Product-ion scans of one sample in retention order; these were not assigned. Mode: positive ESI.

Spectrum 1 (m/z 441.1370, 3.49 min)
216.099; 36
233.131; 23
256.154; 20
270.077; 27
330.181; 100
351.086; 19
353.113; 76
379.169; 27
423.153; 93
424.162; 29

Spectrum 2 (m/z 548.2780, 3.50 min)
154.087; 40
309.075; 49
351.088; 100
353.101; 35
379.085; 58
435.074; 92
436.071; 39
437.084; 91
531.172; 38
532.170; 62

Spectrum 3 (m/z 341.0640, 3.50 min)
255.109; 100
274.108; 56
285.111; 43
295.101; 51
296.257; 62
302.193; 47
313.111; 55
323.090; 56
324.121; 54
325.110; 63

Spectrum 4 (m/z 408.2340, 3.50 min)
258.126; 21
366.102; 22
390.121; 25
391.149; 100
391.188; 94
392.108; 24
392.149; 40
392.179; 21
393.148; 29
394.097; 51

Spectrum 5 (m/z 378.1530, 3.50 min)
280.101; 15
331.135; 13
340.118; 14
342.267; 20
351.086; 14
359.124; 100
360.127; 41
361.122; 16
361.172; 55
362.102; 36

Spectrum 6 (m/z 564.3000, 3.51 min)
141.103; 16
272.174; 19
300.169; 17
367.083; 27
434.087; 100
435.088; 32
451.114; 13
522.171; 13
533.154; 13
548.158; 15

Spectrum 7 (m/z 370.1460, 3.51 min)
175.076; 12
223.131; 15
282.167; 11
308.182; 100
309.187; 19
313.106; 17
323.091; 18
341.101; 30
351.087; 11
352.172; 20

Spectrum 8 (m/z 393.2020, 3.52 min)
279.126; 22
324.060; 24
326.072; 21
331.236; 47
351.089; 24
360.143; 69
361.146; 33
367.081; 100
375.226; 33
378.138; 27

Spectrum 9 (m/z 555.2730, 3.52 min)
140.069; 24
200.130; 51
343.236; 38
382.187; 24
523.263; 100
536.166; 23
537.155; 31
539.178; 25
539.236; 29
555.277; 100

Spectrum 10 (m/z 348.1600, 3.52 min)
224.164; 24
242.173; 29
266.176; 27
288.180; 36
306.190; 15
323.093; 27
330.191; 83
332.145; 19
333.074; 26
348.162; 100

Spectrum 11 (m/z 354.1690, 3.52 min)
207.159; 50
292.210; 56
314.212; 100
315.215; 27
336.128; 16
337.117; 15
338.138; 20
338.200; 16
339.094; 26
354.167; 72

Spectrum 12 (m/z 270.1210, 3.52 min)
132.090; 55
188.070; 100
227.109; 62
228.067; 73
228.102; 52
242.080; 59
253.057; 53
254.088; 78
255.070; 66
255.093; 52

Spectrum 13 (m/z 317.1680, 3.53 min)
123.080; 10
147.079; 8
149.096; 27
177.139; 6
189.128; 7
281.189; 7
299.200; 100
300.198; 11
301.070; 8
301.190; 11

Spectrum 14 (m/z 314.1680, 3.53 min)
123.081; 11
147.080; 11
149.096; 20
271.171; 10
296.095; 11
297.120; 9
298.106; 8
299.058; 8
299.201; 100
314.169; 10

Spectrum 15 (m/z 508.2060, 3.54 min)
116.109; 9
339.097; 9
391.150; 100
392.150; 23
407.171; 10
408.181; 8
490.216; 75
491.175; 10
491.223; 21
492.213; 10

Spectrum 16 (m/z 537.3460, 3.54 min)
120.080; 86
265.191; 100
293.186; 48
378.272; 59
518.295; 48
519.302; 43
520.145; 46
520.183; 44
521.236; 45
522.231; 49

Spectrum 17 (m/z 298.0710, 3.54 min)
211.984; 41
241.086; 44
255.105; 40
256.101; 48
269.083; 60
280.098; 100
281.048; 47
282.122; 44
283.057; 46
283.107; 41

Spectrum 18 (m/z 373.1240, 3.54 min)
249.103; 100
328.298; 76
331.051; 68
332.055; 64
346.120; 51
348.128; 49
356.109; 49
356.247; 63
357.216; 61
359.121; 76

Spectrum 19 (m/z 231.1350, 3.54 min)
140.070; 92
189.095; 41
190.082; 49
206.096; 25
214.056; 24
215.033; 25
215.068; 25
216.092; 47
217.070; 28
231.139; 100

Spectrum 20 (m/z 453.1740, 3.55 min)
341.115; 73
374.106; 52
413.120; 100
420.105; 89
421.106; 45
434.209; 52
435.198; 59
436.181; 100
437.156; 73
438.186; 60

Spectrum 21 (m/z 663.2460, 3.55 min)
140.071; 63
274.112; 66
633.214; 90
634.161; 100
645.206; 100
646.134; 72
646.210; 68
646.253; 66
647.214; 73
648.242; 72

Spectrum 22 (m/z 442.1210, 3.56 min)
203.069; 70
205.046; 70
263.093; 67
351.086; 42
389.043; 44
400.101; 64
402.101; 100
424.136; 43
426.152; 57
428.076; 86

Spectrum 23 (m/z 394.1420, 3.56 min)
250.107; 51
282.095; 35
325.063; 22
349.171; 31
351.086; 41
367.080; 100
368.084; 21
369.095; 60
378.134; 40
379.084; 23

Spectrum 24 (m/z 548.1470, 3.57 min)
264.122; 64
351.085; 73
375.195; 41
379.077; 59
381.237; 57
435.070; 75
437.087; 55
444.249; 100
510.232; 48
530.161; 47

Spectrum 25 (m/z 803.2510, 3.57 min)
135.042; 51
180.067; 100
262.107; 79
274.109; 39
397.092; 52
589.127; 49
673.177; 37
740.198; 49
786.211; 72
787.227; 39

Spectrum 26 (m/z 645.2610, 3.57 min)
455.145; 55
487.169; 60
606.153; 71
612.249; 45
613.208; 47
626.275; 100
627.216; 66
627.250; 44
628.284; 51
630.199; 45

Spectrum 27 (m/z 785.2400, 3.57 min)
109.065; 50
180.064; 72
262.108; 48
288.124; 100
461.085; 48
543.126; 37
561.135; 38
589.127; 45
722.191; 39
740.190; 65

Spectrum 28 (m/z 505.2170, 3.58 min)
116.107; 75
309.124; 18
327.135; 19
353.113; 39
371.124; 37
373.129; 16
391.150; 100
392.154; 27
472.198; 33
473.202; 13

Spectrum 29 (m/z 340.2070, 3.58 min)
276.233; 43
277.236; 12
278.249; 10
294.244; 100
295.247; 18
297.077; 19
322.239; 47
323.095; 10
325.107; 17
326.110; 11

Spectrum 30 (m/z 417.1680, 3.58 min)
287.140; 48
304.118; 100
305.109; 11
305.128; 12
374.174; 11
398.242; 16
399.189; 37
400.159; 14
402.147; 11
402.283; 13

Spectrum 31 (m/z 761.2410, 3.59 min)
135.041; 46
166.049; 48
248.093; 46
262.105; 67
274.105; 49
288.124; 100
439.171; 31
744.200; 35
744.312; 31
761.234; 55

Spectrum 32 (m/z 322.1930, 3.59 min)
239.065; 11
239.106; 12
267.104; 13
268.071; 25
280.130; 18
281.046; 17
295.060; 49
295.098; 27
296.067; 100
297.074; 29

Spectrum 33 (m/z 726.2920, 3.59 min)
109.065; 62
135.043; 58
170.081; 22
180.066; 31
232.099; 23
274.108; 76
288.123; 100
306.132; 33
693.221; 34
709.276; 22

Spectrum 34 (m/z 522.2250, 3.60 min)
339.088; 42
367.083; 62
391.150; 92
460.147; 71
461.147; 31
493.216; 58
504.169; 43
505.220; 46
506.148; 74
522.230; 100

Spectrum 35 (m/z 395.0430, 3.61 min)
297.077; 12
323.053; 10
324.063; 24
325.070; 14
338.077; 8
339.088; 14
351.087; 16
367.081; 100
368.084; 22
369.094; 15

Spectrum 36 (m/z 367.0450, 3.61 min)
295.060; 49
296.067; 57
297.076; 81
321.075; 53
323.090; 49
324.063; 100
325.071; 30
338.084; 32
339.087; 55
351.089; 54

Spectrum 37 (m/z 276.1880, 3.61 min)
93.070; 10
94.067; 9
148.114; 16
192.101; 9
201.047; 100
236.120; 8
258.037; 10
258.221; 35
259.211; 10
262.104; 12

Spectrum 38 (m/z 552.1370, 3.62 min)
140.071; 15
297.074; 16
323.063; 17
324.066; 12
339.093; 11
367.083; 100
368.086; 28
395.075; 57
396.071; 14
440.099; 31

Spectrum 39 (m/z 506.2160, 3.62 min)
116.108; 100
117.111; 41
354.117; 29
371.125; 31
372.128; 89
373.130; 19
391.151; 41
392.153; 92
393.157; 17
473.210; 30

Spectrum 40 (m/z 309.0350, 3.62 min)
264.234; 3
265.088; 3
266.058; 3
266.246; 7
276.233; 18
282.243; 8
290.105; 5
291.112; 3
294.243; 100
295.245; 3

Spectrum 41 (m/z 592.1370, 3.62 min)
135.044; 33
154.086; 29
180.067; 73
288.124; 26
395.077; 26
481.082; 100
530.151; 38
573.277; 28
576.162; 35
592.139; 70

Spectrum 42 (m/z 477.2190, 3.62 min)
70.066; 17
120.082; 15
205.051; 17
216.102; 55
233.128; 29
330.182; 100
331.179; 16
416.260; 17
460.142; 15
461.184; 15

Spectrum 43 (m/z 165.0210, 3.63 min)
126.031; 20
127.056; 100
136.076; 59
137.079; 18
139.060; 22
141.058; 53
145.068; 23
147.045; 20
153.054; 19
154.075; 21

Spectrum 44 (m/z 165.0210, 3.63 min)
124.004; 23
127.048; 26
127.056; 100
139.047; 31
140.059; 35
141.057; 72
145.067; 28
152.061; 24
153.075; 28
154.081; 33

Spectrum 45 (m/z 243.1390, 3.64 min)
172.101; 4
187.124; 100
188.126; 14
200.131; 4
201.138; 5
215.154; 3
228.163; 15
229.102; 3
229.165; 3
231.087; 4

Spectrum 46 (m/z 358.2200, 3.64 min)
276.235; 21
294.244; 80
295.245; 17
296.260; 29
312.253; 100
313.258; 17
314.268; 29
340.247; 61
341.252; 17
342.264; 34

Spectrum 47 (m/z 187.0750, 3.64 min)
171.092; 13
172.101; 100

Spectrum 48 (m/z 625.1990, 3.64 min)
422.088; 36
423.096; 11
424.102; 13
513.103; 12
575.168; 9
593.177; 55
594.180; 25
596.272; 11
608.178; 9
625.205; 100

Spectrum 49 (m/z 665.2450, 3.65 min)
135.044; 73
633.202; 68
633.225; 65
634.219; 61
635.183; 59
647.301; 71
648.209; 71
648.251; 63
649.231; 67
650.229; 100

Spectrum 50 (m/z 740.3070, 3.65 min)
109.066; 50
154.087; 16
180.069; 31
213.158; 10
274.111; 10
288.122; 100
289.128; 20
306.134; 13
723.272; 10
724.295; 11

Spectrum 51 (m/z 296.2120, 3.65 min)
252.102; 36
252.232; 71
253.195; 88
256.111; 41
268.075; 35
270.039; 50
271.101; 34
278.245; 100
279.067; 34
282.073; 49

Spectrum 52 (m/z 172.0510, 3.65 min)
128.066; 50
131.052; 64
144.079; 63
147.076; 61
156.073; 50
157.070; 100
157.079; 30
158.081; 39
170.063; 47
172.051; 26

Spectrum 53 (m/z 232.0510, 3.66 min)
159.082; 32
176.087; 24
188.073; 42
190.081; 19
190.102; 19
191.075; 21
191.106; 51
214.087; 30
215.033; 19
216.066; 100

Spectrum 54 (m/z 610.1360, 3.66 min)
357.079; 21
381.086; 13
397.089; 15
425.068; 19
427.084; 40
439.053; 15
453.079; 26
454.071; 100
455.076; 27
592.128; 19

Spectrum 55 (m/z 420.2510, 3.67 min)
277.234; 17
295.245; 24
313.254; 20
337.256; 24
341.253; 20
355.266; 43
373.277; 54
383.263; 40
401.271; 100
402.278; 31

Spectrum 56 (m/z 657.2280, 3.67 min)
86.097; 23
154.090; 22
317.147; 25
335.161; 43
373.183; 36
393.062; 22
472.249; 37
485.109; 48
486.110; 22
657.234; 100

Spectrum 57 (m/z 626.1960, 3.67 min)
154.088; 51
248.091; 57
377.061; 76
422.085; 66
471.093; 100
513.111; 50
596.271; 60
608.179; 45
609.239; 68
610.217; 48

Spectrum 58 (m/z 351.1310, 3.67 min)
253.091; 20
276.162; 19
294.242; 41
312.253; 23
323.094; 25
334.108; 18
336.123; 23
336.254; 100
337.111; 18
351.129; 81

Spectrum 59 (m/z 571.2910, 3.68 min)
172.099; 77
313.077; 77
353.099; 65
471.220; 50
515.240; 71
542.229; 54
553.171; 67
553.236; 46
554.207; 59
556.222; 100

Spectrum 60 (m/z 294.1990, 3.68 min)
147.116; 5
192.139; 14
210.152; 6
266.247; 21
276.233; 100
277.235; 27
278.247; 30
279.248; 6

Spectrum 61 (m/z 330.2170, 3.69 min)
216.096; 13
266.248; 13
276.230; 31
282.244; 46
294.242; 100
295.248; 23
300.253; 30
312.253; 94
313.176; 15
313.255; 19

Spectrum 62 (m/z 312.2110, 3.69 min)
252.234; 7
266.246; 6
270.245; 4
276.232; 18
277.235; 5
282.243; 9
294.183; 9
294.243; 100
295.244; 21
296.257; 13

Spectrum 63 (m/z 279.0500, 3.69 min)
201.046; 100
202.050; 15
251.071; 13
263.054; 11
264.236; 27

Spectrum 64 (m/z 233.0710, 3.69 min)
138.065; 18
191.074; 22
191.115; 18
195.087; 100
215.033; 18
215.077; 30
217.046; 18
217.058; 21
218.042; 54
219.031; 21

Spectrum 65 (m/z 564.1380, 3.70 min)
317.152; 35
349.070; 41
367.083; 59
414.137; 39
432.147; 37
436.102; 39
545.281; 43
546.179; 36
549.185; 100
564.132; 39

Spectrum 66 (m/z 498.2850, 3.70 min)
346.071; 25
362.109; 20
364.078; 63
374.065; 23
398.122; 49
406.093; 53
438.117; 77
439.120; 31
480.143; 23
481.081; 100

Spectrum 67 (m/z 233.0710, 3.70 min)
189.087; 24
189.109; 24
190.076; 51
190.092; 60
193.103; 21
195.087; 100
206.114; 22
208.067; 29
217.053; 24
218.046; 40

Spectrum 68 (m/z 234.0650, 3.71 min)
162.092; 21
189.099; 39
190.088; 66
191.077; 59
195.086; 100
206.116; 28
208.097; 23
217.049; 34
217.091; 23
218.041; 23

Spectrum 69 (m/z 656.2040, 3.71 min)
422.086; 30
424.101; 17
485.109; 31
497.117; 26
543.114; 27
593.173; 100
594.178; 36
610.200; 14
625.202; 48
626.211; 18

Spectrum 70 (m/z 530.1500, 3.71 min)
267.174; 17
364.086; 16
368.079; 23
392.078; 17
416.136; 100
417.060; 31
438.118; 49
498.138; 25
500.158; 17
530.152; 33

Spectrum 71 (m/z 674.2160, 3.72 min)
239.135; 3
258.133; 12
340.200; 6
341.205; 100
342.208; 19
453.083; 2
485.115; 4
486.124; 3
543.119; 3
656.203; 3

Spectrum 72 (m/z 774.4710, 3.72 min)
86.096; 21
135.045; 40
154.085; 25
169.133; 30
197.128; 56
262.098; 23
279.169; 34
288.121; 51
310.210; 42
475.293; 100

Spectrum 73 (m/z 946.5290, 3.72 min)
294.183; 46
302.150; 100
459.259; 40
488.231; 52
498.271; 22
617.351; 66
627.331; 76
628.344; 33
645.340; 89
646.348; 53

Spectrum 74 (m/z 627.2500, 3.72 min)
325.070; 72
397.055; 100
411.096; 43
496.225; 41
513.105; 58
596.252; 45
608.183; 61
609.204; 45
610.179; 56
611.200; 61

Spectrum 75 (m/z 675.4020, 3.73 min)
135.044; 13
159.091; 13
258.132; 18
341.205; 100
342.205; 17
485.104; 17
656.216; 13
658.255; 15
658.305; 12
659.223; 14

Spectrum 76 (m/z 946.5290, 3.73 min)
294.184; 48
302.150; 96
312.193; 28
441.253; 26
488.224; 19
617.344; 100
618.345; 29
627.330; 66
645.342; 63
646.349; 28

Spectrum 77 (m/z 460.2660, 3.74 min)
336.253; 13
338.269; 12
354.264; 19
378.265; 9
382.260; 18
400.270; 56
401.274; 15
414.285; 14
442.281; 100
443.284; 26

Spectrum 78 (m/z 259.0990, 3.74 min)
200.131; 100
201.132; 17
215.154; 27
216.101; 29
230.114; 29
242.079; 23
243.108; 42
244.063; 20
244.123; 54
244.184; 18

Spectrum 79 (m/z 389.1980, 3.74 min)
329.210; 100
347.134; 22
351.160; 32
355.200; 54
360.196; 34
363.158; 23
371.121; 24
373.212; 63
374.101; 27
375.139; 24

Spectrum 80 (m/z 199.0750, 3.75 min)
158.054; 14
170.066; 23
171.085; 16
173.063; 14
174.091; 14
180.065; 57
181.067; 21
184.063; 13
184.110; 12
199.072; 100

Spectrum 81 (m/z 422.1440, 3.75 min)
283.098; 37
286.109; 100
323.100; 50
324.089; 43
328.117; 72
390.150; 42
404.145; 53
405.145; 43
407.077; 63
407.288; 98

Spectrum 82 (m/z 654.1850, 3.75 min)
457.115; 60
497.109; 44
543.114; 100
610.171; 33
610.201; 58
611.188; 67
622.156; 68
637.237; 40
638.195; 33
654.177; 48

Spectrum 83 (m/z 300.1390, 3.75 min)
255.110; 23
262.197; 100
271.056; 20
281.082; 20
282.079; 14
282.116; 21
283.067; 26
283.104; 26
284.089; 27
284.130; 24

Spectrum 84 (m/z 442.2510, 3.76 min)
203.070; 28
263.096; 23
290.189; 22
308.197; 100
336.254; 20
378.262; 25
400.276; 66
424.160; 19
424.266; 20
426.185; 20

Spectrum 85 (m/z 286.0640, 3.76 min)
148.051; 95
180.066; 100
256.097; 60
258.079; 90
258.111; 69
268.090; 75
268.104; 63
270.115; 61
271.055; 60
271.110; 88

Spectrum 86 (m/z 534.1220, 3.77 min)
339.082; 21
341.101; 23
367.083; 56
379.082; 21
435.070; 100
436.073; 20
504.229; 25
515.201; 22
516.137; 27
517.202; 22

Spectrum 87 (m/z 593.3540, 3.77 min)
154.086; 50
180.062; 62
184.070; 38
379.081; 36
436.186; 53
481.074; 38
564.179; 53
576.152; 67
576.206; 38
593.354; 100

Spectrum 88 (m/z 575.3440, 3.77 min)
135.045; 11
154.086; 16
434.088; 100
438.153; 13
472.196; 47
532.255; 11
543.220; 11
547.170; 27
557.204; 11
575.352; 12

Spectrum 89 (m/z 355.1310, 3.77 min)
276.230; 24
294.243; 94
296.256; 30
312.254; 92
313.178; 54
322.242; 27
338.268; 36
339.193; 25
340.107; 22
340.248; 100

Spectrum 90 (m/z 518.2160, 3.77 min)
347.149; 36
373.129; 32
391.150; 23
485.203; 13
486.209; 100
487.220; 30
499.197; 12
500.197; 12
502.203; 11
504.224; 18

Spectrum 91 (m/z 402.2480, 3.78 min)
191.080; 17
338.268; 89
356.188; 18
356.279; 100
357.278; 20
383.262; 49
384.185; 20
384.270; 64
386.208; 16
387.154; 18

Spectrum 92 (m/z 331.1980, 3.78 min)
160.100; 5
230.178; 14
231.185; 16
260.151; 11
271.217; 100
272.220; 17
313.227; 5

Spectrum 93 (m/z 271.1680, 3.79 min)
200.130; 100
201.136; 13
232.102; 8
243.068; 8
243.115; 7
253.081; 8
254.121; 7
255.065; 9
257.009; 7
257.112; 6

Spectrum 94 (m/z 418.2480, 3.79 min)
251.091; 16
294.241; 33
312.250; 21
340.248; 33
358.259; 43
372.275; 21
382.256; 48
400.269; 100
401.165; 16
401.254; 21

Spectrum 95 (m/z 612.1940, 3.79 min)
140.071; 19
288.121; 25
441.081; 21
466.193; 26
487.172; 19
496.127; 100
497.130; 36
499.084; 21
597.231; 19
612.189; 92

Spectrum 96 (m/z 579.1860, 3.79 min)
311.089; 6
434.088; 100
435.091; 20
540.226; 8
547.172; 58
548.173; 22
549.180; 6
560.263; 8
562.186; 7
564.202; 8

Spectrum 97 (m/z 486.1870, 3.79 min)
86.097; 40
160.135; 30
199.180; 36
213.165; 20
373.130; 100
374.127; 36
398.119; 25
468.165; 24
469.181; 33
470.180; 22

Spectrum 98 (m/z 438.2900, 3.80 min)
336.251; 47
338.232; 57
354.269; 28
364.246; 36
378.262; 100
382.259; 97
396.277; 36
400.268; 74
424.165; 35
424.268; 75

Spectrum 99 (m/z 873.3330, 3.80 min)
154.088; 34
288.126; 41
419.111; 33
547.125; 30
564.184; 100
565.196; 39
684.204; 77
855.302; 30
856.318; 32
858.307; 37

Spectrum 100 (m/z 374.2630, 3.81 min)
288.157; 28
301.190; 87
313.261; 26
346.129; 100
356.111; 55
356.139; 29
357.121; 28
357.175; 31
357.220; 31
361.178; 34

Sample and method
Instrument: Xevo TQ MS
Study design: Pure cultures of the hyperparasitic fungus Lecanicillium psalliotae were grown on different solid substrates (oats, brown rice, white rice, coffee) to compare their metabolite profiles. Runs include blanks and a pooled QC.
Sample: run type: pooled QC
Data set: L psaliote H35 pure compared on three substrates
